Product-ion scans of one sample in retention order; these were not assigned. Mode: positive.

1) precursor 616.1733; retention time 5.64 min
369.356 (5), 543.144 (2), 557.169 (20), 616.178 (100)

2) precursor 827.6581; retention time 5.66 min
184.073 (20), 185.076 (4), 809.586 (100)

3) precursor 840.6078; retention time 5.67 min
184.073 (20), 782.551 (5), 782.575 (3), 822.598 (100), 840.607 (92)

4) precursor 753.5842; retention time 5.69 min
146.979 (2), 184.073 (23), 367.334 (2), 383.331 (5), 384.335 (5), 548.481 (3), 555.515 (1), 556.520 (1), 570.445 (6), 570.485 (2), 570.526 (1), 573.522 (2), 574.520 (3), 574.540 (2), 694.452 (17), 735.550 (2), 736.436 (3), 736.463 (2), 736.565 (3), 736.590 (4), 736.625 (1), 753.583 (100)

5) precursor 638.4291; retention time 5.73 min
88.114 (10), 223.050 (2), 279.115 (2), 335.178 (3), 453.123 (8), 509.184 (20), 565.235 (8), 565.257 (5), 621.308 (100), 638.434 (46)

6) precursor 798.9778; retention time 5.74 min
113.132 (2), 149.023 (22), 167.035 (7), 184.074 (9), 219.177 (2), 261.149 (7), 279.158 (14), 391.284 (100), 627.438 (2), 780.525 (4), 780.542 (2), 780.576 (25)

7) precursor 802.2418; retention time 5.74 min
203.143 (4), 219.174 (100), 220.178 (51), 729.462 (4), 784.519 (6), 785.526 (26)

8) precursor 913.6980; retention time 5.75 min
184.073 (12), 450.357 (3), 808.584 (82), 826.599 (100), 855.542 (3), 855.581 (13), 913.706 (14)

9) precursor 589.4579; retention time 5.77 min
59.063 (14), 165.092 (1), 369.348 (1), 370.355 (1), 429.373 (5), 447.388 (2), 526.422 (2), 529.330 (1), 529.455 (1), 531.402 (2), 533.355 (2), 554.415 (2), 572.328 (1), 572.431 (13), 572.524 (1), 589.460 (100)

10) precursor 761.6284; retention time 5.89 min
184.073 (24), 703.574 (100), 761.624 (16)

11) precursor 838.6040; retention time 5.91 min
184.073 (15), 778.507 (3), 780.550 (100), 820.619 (20)

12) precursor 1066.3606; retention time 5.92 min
184.073 (9), 542.489 (4), 543.486 (1), 666.456 (2), 666.487 (9), 667.480 (5), 686.558 (1), 703.573 (60), 704.575 (31), 714.556 (2), 715.057 (2), 725.557 (38), 725.591 (2), 726.559 (27), 726.697 (1), 782.563 (2), 806.566 (2), 849.544 (3), 1066.345 (100)

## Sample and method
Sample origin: Rattus norvegicus
Treatment: caloric restriction 40%
Feeding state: Fast
Genotype: high capacity runner
Material: plasma
Method: reversed phase LC-QTOF
Time: 52 weeks of diet
Data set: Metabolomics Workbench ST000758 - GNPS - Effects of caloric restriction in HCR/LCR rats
